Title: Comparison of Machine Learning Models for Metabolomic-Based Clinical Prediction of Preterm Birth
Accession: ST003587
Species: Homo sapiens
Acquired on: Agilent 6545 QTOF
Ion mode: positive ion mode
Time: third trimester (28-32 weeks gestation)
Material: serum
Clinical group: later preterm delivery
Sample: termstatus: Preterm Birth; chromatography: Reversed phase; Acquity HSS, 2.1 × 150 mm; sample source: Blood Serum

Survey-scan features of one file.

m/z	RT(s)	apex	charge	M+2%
271.151	416	1.3e3	-	-
125.096	416	1.2e3	-	-
157.122	416	8.3e2	-	-
282.101	416	6.1e2	-	-
142.056	416	5.2e2	-	-
107.085	416	5.0e2	-	-
514.303	416	4.6e2	-	-
212.020	416	3.3e3	1	9
198.185	416	1.7e3	-	-
132.549	416	1.3e3	-	-
180.175	416	9.0e2	-	-
112.035	416	5.7e2	-	-
302.044	416	4.8e2	-	-
209.117	416	2.0e3	-	-
135.081	416	1.2e3	-	-
288.154	416	1.1e3	-	-
162.086	416	1.1e3	-	-
141.572	416	7.8e2	-	-
248.094	416	5.1e2	-	-
367.172	416	4.6e2	-	-
282.138	417	5.3e2	-	-
241.119	417	1.7e3	1	-
439.192	417	9.1e2	-	-
251.161	417	1.6e3	-	-
423.198	418	1.8e3	1	-
279.039	418	1.3e3	-	-
158.154	418	1.1e3	-	-
137.523	418	9.4e2	-	-
217.047	418	2.7e3	-	-
283.114	419	4.8e2	-	-
277.131	419	6.4e2	-	-
433.240	419	4.4e2	-	-
96.961	420	6.8e2	-	-
265.104	420	2.5e3	1	-
337.161	420	2.4e3	1	-
324.214	420	6.8e2	-	-
324.177	421	4.8e2	-	-
237.109	421	1.5e3	-	-
169.086	421	6.1e2	-	-
253.140	421	9.6e2	-	-
295.114	422	7.1e2	-	-
186.149	422	1.6e3	-	-
209.152	422	5.5e2	-	-
194.121	422	4.9e2	-	-
127.073	422	4.4e2	-	-
483.255	423	1.6e3	1	-
233.114	423	1.1e3	-	-
173.164	423	7.5e2	-	-
337.197	423	6.4e2	-	-
119.086	423	5.9e2	-	-
447.291	424	6.8e2	-	-
292.151	424	2.3e3	-	-
189.022	424	1.0e3	-	-
579.370	424	7.8e2	-	-
254.172	424	6.5e2	-	-
535.343	424	6.3e2	-	-
133.064	424	1.3e3	-	-
223.130	424	1.3e3	-	-
230.049	424	9.5e2	-	-
421.182	424	8.9e2	-	-
235.027	424	8.9e2	-	-
292.190	424	5.9e2	-	-
276.054	424	4.9e2	-	-
221.115	425	1.9e3	-	-
331.151	425	1.8e3	1	-
151.075	425	6.1e2	-	-
291.018	425	6.0e2	-	-
291.120	425	5.4e2	-	-
214.180	425	9.1e2	-	-
279.156	426	2.7e3	1	-
253.104	426	1.3e3	-	-
285.130	426	2.0e3	1	-
142.976	426	1.1e3	-	-
211.094	426	6.3e2	-	-
247.130	426	5.2e2	-	-
191.164	426	4.9e2	-	-
307.151	426	4.7e2	-	-
623.396	426	1.0e3	1	-
274.237	427	1.7e3	-	-
711.448	427	7.8e2	-	-
407.202	427	5.7e2	-	-
667.422	427	1.0e3	1	-
327.177	427	9.1e2	-	-
585.269	427	6.6e2	-	-
118.123	427	4.8e2	-	-
153.128	427	5.6e2	-	-
101.950	428	1.6e3	-	-
389.733	428	5.3e2	-	-
341.193	428	1.8e3	-	-
367.218	429	9.1e2	-	-
389.232	429	1.4e3	-	-
128.951	429	1.2e3	-	-
309.130	429	9.9e2	-	-
142.041	429	8.9e2	-	-
185.057	429	6.7e2	-	-
269.135	429	4.6e2	-	-
411.245	429	1.5e3	2	-
145.064	429	1.4e3	-	-
121.528	429	6.4e2	-	-
755.474	429	5.3e2	-	-
433.258	430	1.5e3	2	-
186.957	430	7.5e2	-	-
117.070	430	7.2e2	-	-
205.119	430	1.1e3	-	-
279.120	430	8.1e2	-	-
284.960	430	5.6e2	-	-
286.958	430	5.6e2	-	-
295.070	430	5.6e2	-	-
320.182	431	1.7e3	-	-
158.154	431	1.5e3	-	-
381.187	431	1.4e3	-	-
359.137	431	1.1e3	-	-
171.101	431	6.7e2	-	-
398.109	431	5.9e2	-	-
587.308	431	5.3e2	-	-
313.132	431	2.7e3	1	-
571.344	431	2.2e3	1	-
593.326	431	1.6e3	1	-
227.059	431	1.4e3	-	-
294.158	431	1.4e3	2	-
125.096	431	6.8e2	-	-
239.163	431	6.5e2	-	-
376.126	431	6.3e2	-	-
328.096	431	6.2e2	-	-
404.125	431	5.5e2	-	-
301.198	431	1.5e3	-	-
455.271	431	1.3e3	2	-
382.144	432	1.1e3	-	-
626.352	432	7.2e2	-	-
160.957	432	5.3e2	-	-
393.186	432	4.5e2	-	-
324.214	432	1.3e3	-	-
477.285	432	1.1e3	-	-
321.165	432	6.2e2	-	-
373.218	433	7.7e2	-	-
521.311	433	6.7e2	-	-
543.323	433	5.5e2	-	-
648.333	433	5.7e2	-	-
311.145	433	5.4e2	-	-
367.172	433	4.4e2	-	-
466.314	433	5.4e2	-	-
477.786	433	5.3e2	-	-
499.297	434	9.4e2	2	-
488.299	434	6.8e2	-	-
285.166	434	6.3e2	-	-
391.208	434	1.2e3	-	-
353.192	434	6.6e2	-	-
217.119	434	7.3e2	-	-
253.104	434	4.4e2	-	-
266.145	435	1.9e3	2	-
313.161	435	1.0e3	-	-
233.114	435	9.6e2	-	-
175.080	435	9.2e2	-	-
375.220	435	6.9e2	-	-
318.075	435	6.0e2	-	-
369.187	435	5.5e2	-	-
521.261	435	2.2e3	1	-
170.083	435	1.8e3	2	-
150.072	435	1.8e3	-	-
490.220	435	1.4e3	1	-
538.252	435	1.2e3	1	-
230.144	435	1.1e3	2	-
248.117	435	9.2e2	-	-
190.000	435	7.5e2	-	-
291.156	435	7.4e2	-	-
405.078	435	7.2e2	-	-
459.291	435	6.2e2	-	-
240.129	435	5.9e2	-	-
247.126	435	5.6e2	-	-
275.119	435	5.5e2	-	-
195.138	435	4.5e2	-	-
172.028	436	2.5e3	1	-
57.069	436	1.7e3	-	-
327.140	436	1.5e3	-	-
188.000	436	1.4e3	-	-
109.101	436	1.3e3	-	-
265.140	436	9.1e2	-	-
246.118	436	8.0e2	-	-
145.122	436	7.3e2	-	-
371.098	436	5.5e2	-	-
86.518	436	4.8e2	-	-
407.203	436	4.7e2	-	-
313.096	436	1.6e3	-	-
336.213	436	7.4e2	-	-
388.088	436	6.4e2	-	-
364.116	436	6.2e2	-	-
277.140	436	5.8e2	-	-
255.115	436	5.6e2	-	-
345.223	436	1.9e3	1	-
342.153	436	5.0e2	-	-
112.991	437	6.7e2	-	-
208.170	437	9.5e2	-	-
191.104	437	7.1e2	-	-
283.151	437	5.5e2	-	-
367.180	437	4.8e2	-	-
389.249	438	1.7e3	-	-
386.252	438	8.8e2	-	-
295.070	438	7.9e2	-	-
325.161	438	5.9e2	-	-
247.130	439	2.6e3	1	-
265.177	439	2.1e3	1	-
219.099	439	7.0e2	-	-
332.257	439	5.2e2	-	-
433.274	439	1.3e3	-	-
410.289	439	5.1e2	-	-
193.120	440	1.9e3	1	-
90.507	441	2.4e3	-	-
329.194	441	7.2e2	-	-
255.157	441	5.3e2	-	-
353.190	441	5.2e2	-	-
167.143	441	4.7e2	-	-
125.986	441	2.9e3	-	-
163.075	441	2.5e3	-	-
239.127	441	2.4e3	-	-
477.300	441	7.7e2	-	-
323.079	441	6.4e2	-	-
391.208	442	1.6e3	1	-
249.109	442	1.1e3	-	-
337.198	442	7.8e2	-	-
355.210	442	1.8e3	1	-
390.249	442	1.3e3	-	-
355.143	442	1.3e3	-	-
91.505	442	1.1e3	-	-
159.554	442	1.1e3	-	-
206.088	442	1.0e3	-	-
105.033	442	6.6e2	-	-
210.080	442	1.3e3	-	-
169.053	442	1.3e3	-	-
69.994	442	9.7e2	-	-
199.180	442	6.6e2	-	-
90.976	442	6.6e2	-	-
221.162	442	6.5e2	-	-
226.052	442	6.0e2	-	-
463.190	442	5.3e2	-	-
311.182	443	2.5e3	1	-
84.959	443	1.6e3	-	-
216.097	443	1.3e3	-	-
271.049	443	1.2e3	-	-
243.055	443	1.1e3	-	-
215.060	443	5.6e2	-	-
521.325	443	5.4e2	-	-
70.991	443	4.7e2	-	-
337.161	443	2.2e3	1	-
87.044	443	8.5e2	-	-
205.143	443	8.0e2	-	-
158.154	443	6.4e2	-	-
402.169	444	6.9e2	-	-
387.204	444	6.4e2	-	-
150.072	444	2.7e3	-	-
231.125	444	7.0e2	-	-
605.355	444	6.4e2	-	-
237.110	444	5.7e2	-	-
287.131	444	5.6e2	-	-
170.585	444	5.4e2	-	-
263.122	445	2.4e3	-	-
315.164	445	9.2e2	-	-
307.100	445	8.4e2	-	-
296.255	445	7.5e2	-	-
563.245	445	4.9e2	-	-
367.172	445	2.6e3	1	-
357.192	445	1.0e3	2	-
393.080	445	4.6e2	-	-
456.075	445	7.8e2	-	-
456.785	445	7.2e2	-	-
376.183	445	5.4e2	-	-
361.127	445	5.1e2	-	-
372.101	445	4.5e2	-	-
248.117	446	2.2e3	2	-
355.194	446	1.9e3	2	-
223.048	446	1.1e3	-	-
606.239	446	9.9e2	-	-
623.229	446	8.2e2	-	-
511.233	446	8.1e2	-	-
488.225	446	8.0e2	-	-
191.997	446	7.5e2	-	-
192.944	446	5.4e2	-	-
245.620	446	5.2e2	-	-
283.129	446	5.0e2	-	-
485.260	446	4.9e2	-	-
326.117	446	4.7e2	-	-
299.147	446	4.4e2	-	-
230.144	446	3.2e3	2	-
388.088	446	3.1e3	1	-
188.000	446	2.5e3	-	-
405.078	446	2.0e3	-	-
183.069	446	1.8e3	-	-
475.256	446	1.6e3	-	-
109.101	446	1.6e3	-	-
325.093	446	1.6e3	-	-
257.106	446	1.5e3	-	-
512.203	446	1.4e3	1	-
243.941	446	1.3e3	-	-
373.663	446	1.1e3	2	-
482.739	446	1.1e3	2	-
145.122	446	9.9e2	-	-
140.068	446	9.7e2	-	-
321.084	446	8.3e2	-	-
350.214	446	7.2e2	-	-
367.125	446	6.5e2	-	-
226.951	446	6.3e2	-	-
472.210	446	5.5e2	-	-
377.192	446	4.9e2	-	-
362.898	446	4.8e2	-	-
322.901	446	4.8e2	-	-
345.908	446	4.4e2	-	-
366.682	446	4.4e2	-	-
240.129	446	3.0e3	2	-
371.097	446	2.7e3	-	-
349.156	446	2.1e3	1	-
190.000	446	1.8e3	-	-
356.195	446	1.6e3	2	-
365.124	446	1.4e3	-	-
456.283	446	1.2e3	-	-
369.188	446	1.1e3	-	-
364.117	446	7.6e2	-	-
260.931	446	7.4e2	-	-
473.065	446	7.2e2	-	-
574.173	446	6.4e2	-	-
305.911	446	6.3e2	-	-
589.249	446	5.8e2	-	-
505.283	446	5.8e2	-	-
288.921	446	4.7e2	-	-
359.183	446	4.6e2	-	-
439.085	446	4.4e2	-	-
309.128	447	3.0e3	1	-
319.082	447	1.2e3	-	-
277.921	447	8.1e2	-	-
259.137	447	5.7e2	-	-
525.253	447	5.4e2	-	-
179.069	447	5.4e2	-	-
128.115	447	4.9e2	-	-
57.069	447	2.0e3	-	-
366.181	447	1.3e3	-	-
231.143	447	7.7e2	-	-
410.070	447	5.6e2	-	-
304.150	447	5.2e2	-	-
276.156	447	1.8e3	-	-
401.219	448	6.5e2	-	-
245.115	448	2.4e3	-	-
343.207	448	4.9e2	-	-
350.161	448	4.5e2	-	-
361.198	448	6.0e2	-	-
185.154	448	5.9e2	-	-
257.172	448	4.8e2	-	-
223.131	448	4.7e2	-	-
170.084	449	2.3e3	-	-
392.728	449	1.4e3	2	-
292.190	449	8.7e2	-	-
280.188	449	8.0e2	-	-
155.107	449	5.5e2	-	-
417.160	449	4.7e2	-	-
290.268	449	9.8e2	-	-
112.991	449	9.5e2	-	-
172.028	449	2.6e3	-	-
313.197	449	1.7e3	1	-
310.200	449	1.2e3	-	-
409.182	449	8.5e2	-	-
303.156	449	8.2e2	-	-
313.096	449	7.6e2	-	-
385.182	449	5.9e2	-	-
283.653	449	5.4e2	-	-
150.572	449	5.2e2	-	-
353.156	449	4.9e2	-	-
293.136	450	1.5e3	-	-
359.202	450	7.2e2	-	-
211.169	450	7.2e2	-	-
235.130	450	8.6e2	-	-
129.057	450	7.0e2	-	-
355.172	450	6.9e2	-	-
150.091	450	5.2e2	-	-
255.156	450	4.7e2	-	-
345.202	450	4.5e2	-	-
318.075	450	1.5e3	-	-
261.145	450	8.8e2	-	-
365.156	450	8.2e2	-	-
259.129	450	7.4e2	-	-
263.161	451	3.0e3	1	-
293.172	451	1.4e3	1	-
315.177	451	8.6e2	-	-
175.080	451	1.1e3	-	-
243.157	451	5.2e2	-	-
217.119	451	4.5e2	-	-
311.146	451	9.5e2	-	-
163.112	451	8.9e2	-	-
211.130	452	1.9e3	-	-
295.187	452	7.8e2	-	-
403.229	452	5.7e2	-	-
233.106	452	1.3e3	-	-
179.104	452	6.6e2	-	-
139.112	452	6.2e2	-	-
506.807	453	5.7e2	-	-
572.344	453	6.3e2	-	-
232.601	453	4.5e2	-	-
367.210	454	1.2e3	-	-
528.318	454	9.0e2	2	-
309.145	454	6.2e2	-	-
321.165	454	6.0e2	-	-
681.437	454	5.3e2	-	-
725.463	454	4.7e2	-	-
418.252	454	1.5e3	2	-
